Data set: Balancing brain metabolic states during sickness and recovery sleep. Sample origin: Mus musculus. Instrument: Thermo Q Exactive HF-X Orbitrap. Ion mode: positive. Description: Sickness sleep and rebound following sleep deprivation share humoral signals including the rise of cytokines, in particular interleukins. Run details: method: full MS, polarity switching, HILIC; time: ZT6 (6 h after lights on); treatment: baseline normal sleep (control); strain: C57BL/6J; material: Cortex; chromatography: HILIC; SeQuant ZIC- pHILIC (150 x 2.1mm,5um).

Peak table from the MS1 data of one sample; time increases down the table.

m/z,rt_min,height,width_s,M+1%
137.0821,22.41,5.6e5,6,-
110.0712,22.41,5.5e5,8,-
152.0817,22.41,5.0e5,5,-
87.0552,22.41,4.6e5,5,-
122.0712,22.41,4.4e5,8,-
97.0760,22.41,4.3e5,5,-
128.0818,22.41,3.8e5,6,-
102.0661,22.41,3.7e5,5,-
117.0658,22.41,3.6e5,7,-
156.0767,22.41,3.2e5,7,-
154.0974,22.41,3.0e5,7,-
136.0868,22.41,2.9e5,5,-
142.0610,22.41,2.7e5,7,-
239.1387,22.43,5.0e6,9,-
114.0662,22.49,2.6e6,191,-
194.0844,22.49,2.3e6,9,-
85.0760,22.49,1.0e6,5,-
103.0865,22.49,3.1e5,10,-
98.0713,22.51,2.3e6,5,-
112.0869,22.51,1.2e6,5,-
86.0600,22.51,1.1e6,70,-
140.0818,22.51,9.3e5,5,-
110.0713,22.51,8.6e5,5,-
122.0713,22.51,5.7e5,5,-
136.0869,22.51,5.3e5,5,-
97.0760,22.51,4.4e5,5,-
165.0770,22.51,4.4e5,10,-
152.0818,22.51,4.3e5,5,-
126.0661,22.51,4.3e5,7,-
138.0662,22.51,3.5e5,5,-
167.0927,22.51,3.4e5,11,-
194.0844,22.55,2.3e6,15,-
111.0804,22.60,2.9e5,157,-
98.0712,22.62,3.3e6,5,-
140.0818,22.62,1.5e6,5,-
112.0868,22.62,1.4e6,5,-
110.0712,22.62,1.1e6,5,-
137.0821,22.62,1.1e6,9,-
113.0708,22.62,1.0e6,5,-
84.0556,22.62,9.5e5,5,-
122.0712,22.62,8.0e5,5,-
126.0661,22.62,6.9e5,5,-
97.0760,22.62,6.6e5,5,-
152.0818,22.62,6.4e5,5,-
179.0927,22.62,6.4e5,13,-
73.0759,22.62,6.1e5,5,-
128.0818,22.62,6.0e5,10,-
123.0665,22.62,5.8e5,15,-
136.0869,22.62,5.7e5,5,-
138.0661,22.62,5.5e5,5,-
87.0552,22.62,4.5e5,5,-
125.0821,22.62,4.4e5,5,-
155.0926,22.62,4.3e5,10,-
167.0927,22.62,4.3e5,8,-
117.0657,22.62,4.2e5,5,-
102.0661,22.62,3.5e5,5,-
127.0865,22.62,3.4e5,5,-
176.0925,22.62,2.8e5,6,-
85.0759,22.64,1.4e6,3,-
98.0712,22.70,1.3e6,3,-
110.0712,22.70,7.7e5,5,-
126.1025,22.70,3.5e5,9,-
239.1387,22.76,4.9e6,15,-
98.0712,22.87,2.6e6,5,-
140.0818,22.87,1.4e6,5,-
112.0868,22.87,1.1e6,5,-
84.0556,22.87,9.3e5,5,-
137.0822,22.87,7.8e5,8,-
110.0712,22.87,7.6e5,5,-
73.0760,22.87,6.1e5,5,-
122.0712,22.87,5.4e5,5,-
97.0760,22.87,5.1e5,5,-
152.0818,22.87,4.9e5,5,-
123.0665,22.87,4.7e5,10,-
128.0818,22.87,4.4e5,8,-
138.0662,22.87,4.4e5,5,-
154.0974,22.87,4.4e5,8,-
136.0868,22.87,4.4e5,6,-
167.0927,22.87,4.1e5,10,-
156.0767,22.87,3.8e5,9,-
126.0661,22.87,3.7e5,5,-
87.0553,22.87,3.7e5,5,-
117.0657,22.87,3.6e5,6,-
125.0821,22.87,3.5e5,7,-
149.0821,22.87,3.4e5,6,-
163.0978,22.87,3.1e5,8,-
191.0926,22.87,2.7e5,10,-
85.0759,22.93,1.8e6,6,-
76.0392,22.93,2.8e5,8,-
130.1590,22.95,1.7e6,89,-
217.1069,22.97,2.3e6,30,-
239.1387,23.01,5.0e6,22,-
104.1069,23.02,5.9e5,18,-
85.0760,23.12,9.4e5,5,-
85.0760,23.20,3.4e5,5,-
104.0705,23.22,3.6e6,49,-
130.1590,23.23,1.8e6,11,-
239.1387,23.39,5.2e6,33,-
171.1127,23.39,4.5e6,105,-
104.0705,23.39,4.4e6,26,-
85.0759,23.39,3.5e6,5,-
98.0712,23.39,9.6e5,5,-
110.0712,23.39,7.7e5,5,-
112.0868,23.39,7.6e5,5,-
84.0555,23.39,5.9e5,5,-
140.0817,23.39,5.2e5,5,-
122.0712,23.39,4.6e5,5,-
97.0760,23.39,4.3e5,5,-
76.0392,23.39,3.3e5,6,-
137.0821,23.39,2.8e5,6,-
98.0712,23.56,9.5e5,5,-
85.0760,23.56,8.0e5,5,-
110.0712,23.56,6.2e5,5,-
122.0712,23.56,3.6e5,5,-
124.0969,23.65,1.4e6,6,-
132.1018,23.65,1.3e6,23,-
212.0983,23.67,4.1e5,8,-
85.0759,23.69,2.3e6,5,-
103.0865,23.69,6.3e5,5,-
98.0712,23.73,3.5e6,5,-
112.0869,23.73,1.9e6,5,-
140.0818,23.73,1.4e6,5,-
110.0712,23.73,1.3e6,5,-
137.0822,23.73,1.2e6,5,-
122.0712,23.73,1.1e6,5,-
97.0760,23.73,9.8e5,5,-
113.0709,23.73,8.6e5,6,-
136.0869,23.73,7.7e5,5,-
179.0927,23.73,7.1e5,5,-
126.0661,23.73,6.3e5,5,-
152.0818,23.73,6.1e5,5,-
123.0665,23.73,5.6e5,8,-
165.0770,23.73,5.5e5,5,-
149.0821,23.73,5.3e5,10,-
125.0821,23.73,5.3e5,7,-
138.0662,23.73,5.1e5,5,-
154.0974,23.73,4.8e5,5,-
167.0926,23.73,4.2e5,6,-
193.1083,23.73,4.1e5,8,-
128.0818,23.73,4.0e5,5,-
164.0931,23.73,4.0e5,7,-
176.0928,23.73,3.0e5,6,-
108.0555,23.73,2.7e5,9,-
115.0865,23.73,2.7e5,8,-
239.1387,23.88,5.0e6,10,-
104.0705,23.88,4.0e6,10,-
194.0845,23.88,3.4e6,70,-
122.0712,23.92,5.2e5,5,-
136.0869,23.92,3.7e5,10,-
152.0818,23.92,3.6e5,6,-
85.0760,23.98,1.9e6,5,-
126.1025,23.98,4.9e5,6,-
85.0760,24.05,1.4e6,5,-
103.0866,24.05,4.9e5,13,-
140.0818,24.09,2.3e6,5,-
98.0713,24.09,2.2e6,5,-
123.0665,24.09,2.1e6,5,-
179.0927,24.09,2.0e6,7,-
137.0822,24.09,1.9e6,7,-
112.0869,24.09,1.7e6,5,-
122.0713,24.09,1.5e6,5,-
165.0771,24.09,1.2e6,7,-
84.0556,24.09,1.1e6,5,-
110.0713,24.09,1.1e6,5,-
136.0869,24.09,1.0e6,5,-
149.0822,24.09,1.0e6,7,-
138.0662,24.09,9.1e5,5,-
152.0818,24.09,8.4e5,6,-
163.0978,24.09,8.2e5,7,-
95.0603,24.09,7.2e5,5,-
156.0768,24.09,6.9e5,5,-
126.0662,24.09,6.8e5,6,-
191.0927,24.09,6.7e5,9,-
176.0927,24.09,6.6e5,5,-
97.0760,24.09,6.3e5,5,-
154.0974,24.09,6.3e5,7,-
125.0822,24.09,6.2e5,5,-
202.1083,24.09,5.7e5,9,-
167.0927,24.09,5.7e5,7,-
170.0924,24.09,5.6e5,9,-
209.1033,24.09,5.2e5,5,-
155.0927,24.09,4.7e5,5,-
142.0611,24.09,4.5e5,8,-
108.0556,24.09,3.8e5,15,-
150.0661,24.09,3.8e5,5,-
148.0869,24.09,3.7e5,6,-
128.0819,24.09,3.4e5,5,-
192.0882,24.09,3.1e5,9,-
117.0658,24.09,2.9e5,13,-
100.0505,24.09,2.9e5,5,-
216.1238,24.09,2.7e5,9,-
239.1388,24.23,5.1e6,18,-
104.0705,24.23,4.7e6,18,-
217.1069,24.23,2.4e6,90,-
132.1019,24.24,1.5e6,41,-
104.0705,24.28,4.9e6,8,-
85.0760,24.28,2.2e6,5,-
103.0866,24.28,6.9e5,9,-
119.0815,24.28,4.7e5,14,-
126.1025,24.28,4.6e5,8,-
87.0916,24.28,3.5e5,9,-
111.0916,24.28,3.1e5,10,-
122.0712,24.30,6.3e5,11,-
167.0927,24.30,3.5e5,8,-
98.0712,24.34,2.7e6,7,-
140.0818,24.34,1.5e6,7,-
112.0869,24.34,1.3e6,8,-
113.0709,24.34,1.2e6,8,-
73.0760,24.34,1.1e6,5,-
84.0556,24.34,8.7e5,8,-
137.0821,24.34,8.2e5,8,-
87.0553,24.34,5.8e5,7,-
97.0760,24.34,5.7e5,10,-
154.0974,24.34,5.3e5,6,-
179.0926,24.34,5.2e5,6,-
136.0869,24.34,5.1e5,7,-
152.0818,24.34,4.9e5,7,-
151.0979,24.34,4.1e5,10,-
126.0661,24.34,3.9e5,8,-
117.0658,24.34,3.9e5,7,-
149.0822,24.34,3.7e5,10,-
141.0771,24.34,3.5e5,8,-
163.0978,24.34,3.2e5,10,-
156.0767,24.34,3.2e5,8,-
155.0927,24.34,3.1e5,8,-
164.0931,24.34,2.8e5,8,-
123.0665,24.34,2.7e5,7,-
110.0712,24.36,8.0e5,11,-
194.0845,24.40,3.9e6,24,-
85.0760,24.42,3.0e6,3,-
103.0866,24.42,7.9e5,6,-
76.0393,24.42,3.4e5,7,-
122.0712,24.51,1.3e6,8,-
136.0869,24.51,9.4e5,11,-
151.0971,24.51,7.3e5,5,-
163.0978,24.51,7.2e5,14,-
149.0822,24.51,7.1e5,5,-
175.0977,24.51,4.8e5,6,-
156.0768,24.51,4.7e5,7,-
99.0552,24.55,8.0e5,7,-
73.0760,24.55,6.0e5,5,-
85.0760,24.57,2.7e6,5,-
83.0603,24.57,1.7e6,14,-
113.0709,24.57,1.1e6,13,-
97.0760,24.57,9.0e5,7,-
126.1025,24.57,8.1e5,8,-
84.0556,24.57,7.8e5,7,-
103.0866,24.57,7.7e5,7,-
153.1134,24.57,4.1e5,8,-
87.0553,24.57,3.7e5,7,-
111.0916,24.57,3.5e5,8,-
125.0709,24.59,4.3e6,112,-
112.0869,24.59,1.8e6,8,-
110.0713,24.59,1.4e6,7,-
164.0931,24.59,5.2e5,9,-
193.1083,24.59,4.6e5,16,-
148.0869,24.59,3.9e5,13,-
127.0865,24.59,3.6e5,13,-
115.0865,24.59,3.1e5,11,-
98.0712,24.64,4.2e6,5,-
140.0818,24.64,1.7e6,5,-
137.0821,24.64,1.7e6,5,-
126.0662,24.64,8.0e5,5,-
165.0771,24.64,7.6e5,17,-
152.0818,24.64,7.6e5,5,-
125.0821,24.64,6.9e5,13,-
138.0662,24.64,6.6e5,8,-
167.0927,24.64,5.3e5,13,-
141.0770,24.64,5.1e5,9,-
109.0760,24.64,5.1e5,13,-
111.0552,24.64,5.0e5,8,-
108.0556,24.64,4.4e5,10,-
191.0926,24.64,4.0e5,17,-
117.0658,24.64,3.9e5,13,-
181.1083,24.64,3.9e5,15,-
188.0930,24.64,3.0e5,10,-
239.1388,24.70,4.8e6,21,-
171.1127,24.72,5.0e6,73,-
140.0817,24.72,8.5e5,3,-
123.0665,24.72,8.0e5,13,-
179.0926,24.72,7.9e5,9,-
137.0821,24.72,6.6e5,3,-
122.0712,24.72,6.1e5,3,-
136.0869,24.72,4.0e5,5,-
202.1084,24.72,3.2e5,24,-
150.0661,24.72,2.8e5,5,-
85.0760,24.74,1.0e6,5,-
138.0661,24.74,3.5e5,6,-
98.0712,24.82,1.8e6,5,-
112.0868,24.82,9.0e5,5,-
110.0712,24.82,6.6e5,5,-
137.0821,24.82,5.8e5,5,-
126.0661,24.82,3.9e5,5,-
104.0705,24.85,4.9e6,32,-
194.0845,24.89,4.2e6,30,-
130.1590,24.89,2.9e6,99,-
179.0927,24.95,3.8e5,9,-
85.0760,25.03,7.7e5,5,-
98.0713,25.08,1.9e6,5,-
112.0869,25.08,1.0e6,5,-
140.0818,25.08,9.5e5,5,-
73.0760,25.08,9.2e5,5,-
84.0556,25.08,7.6e5,5,-
137.0821,25.08,6.2e5,6,-
123.0665,25.08,5.5e5,7,-
179.0927,25.08,5.4e5,7,-
165.0771,25.08,5.4e5,8,-
152.0819,25.08,4.4e5,6,-
155.0926,25.08,3.8e5,8,-
167.0927,25.08,3.4e5,8,-
136.0869,25.08,3.0e5,5,-
142.0611,25.08,3.0e5,7,-
154.0974,25.08,2.9e5,7,-
104.0705,25.10,5.2e6,13,-
124.0969,25.18,1.5e6,9,6
98.0712,25.25,1.3e6,5,-
239.1388,25.27,5.1e6,18,-
130.1590,25.27,3.3e6,15,-
104.0705,25.39,5.3e6,9,-
239.1389,25.41,5.2e6,27,-
98.0713,25.52,3.4e6,5,-
140.0818,25.52,2.3e6,5,-
114.0662,25.52,2.0e6,37,-
112.0869,25.52,2.0e6,5,-
113.0709,25.52,1.4e6,5,-
137.0822,25.52,1.3e6,5,-
73.0760,25.52,1.1e6,5,-
84.0556,25.52,1.1e6,5,-
110.0713,25.52,1.1e6,5,-
122.0713,25.52,8.8e5,5,-
97.0761,25.52,8.6e5,5,-
179.0927,25.52,8.5e5,5,-
152.0819,25.52,7.6e5,5,-
136.0870,25.52,7.2e5,5,-
87.0553,25.52,7.0e5,5,-
154.0975,25.52,6.6e5,5,-
151.0980,25.52,6.5e5,10,-
125.0822,25.52,5.8e5,5,-
165.0771,25.52,5.5e5,5,-
155.0927,25.52,5.4e5,7,-
127.0866,25.52,5.1e5,5,-
103.0866,25.52,5.1e5,5,-
138.0662,25.52,5.1e5,5,-
163.0978,25.52,5.0e5,5,-
170.0924,25.52,4.9e5,5,-
126.0662,25.52,4.8e5,5,-
156.0768,25.52,4.8e5,7,-
123.0665,25.52,4.8e5,5,-
117.0658,25.52,4.7e5,5,-
115.0866,25.52,4.7e5,7,-
193.1084,25.52,4.6e5,7,-
167.0927,25.52,4.6e5,5,-
102.0662,25.52,4.4e5,5,-
141.0771,25.52,4.1e5,9,-
181.1083,25.52,4.1e5,7,-
164.0931,25.52,4.0e5,7,-
149.0822,25.52,3.8e5,5,-
169.1084,25.52,3.7e5,9,-
194.1036,25.52,3.3e5,9,-
139.0978,25.52,3.3e5,7,-
191.0927,25.52,3.3e5,7,-
206.1035,25.52,3.2e5,8,-
130.0975,25.52,3.2e5,10,-
153.0771,25.52,3.1e5,7,-
142.0611,25.52,2.9e5,5,-
145.0972,25.52,2.8e5,6,-
143.0816,25.52,2.7e5,6,-
176.0929,25.52,2.6e5,8,-
85.0760,25.60,9.3e5,5,-
126.1025,25.60,4.4e5,13,-
104.0706,25.65,5.6e6,9,-
194.0845,25.73,4.7e6,46,-
111.0804,25.75,2.7e5,80,-
239.1388,25.79,4.9e6,6,-
194.0845,25.79,4.6e6,5,-
136.0216,25.82,1.4e6,32,-
103.0866,25.84,3.8e5,9,-
85.0760,25.88,1.2e6,6,-
114.0662,25.94,1.7e6,9,-
73.0760,25.94,1.2e6,5,-
140.0818,25.94,8.7e5,5,-
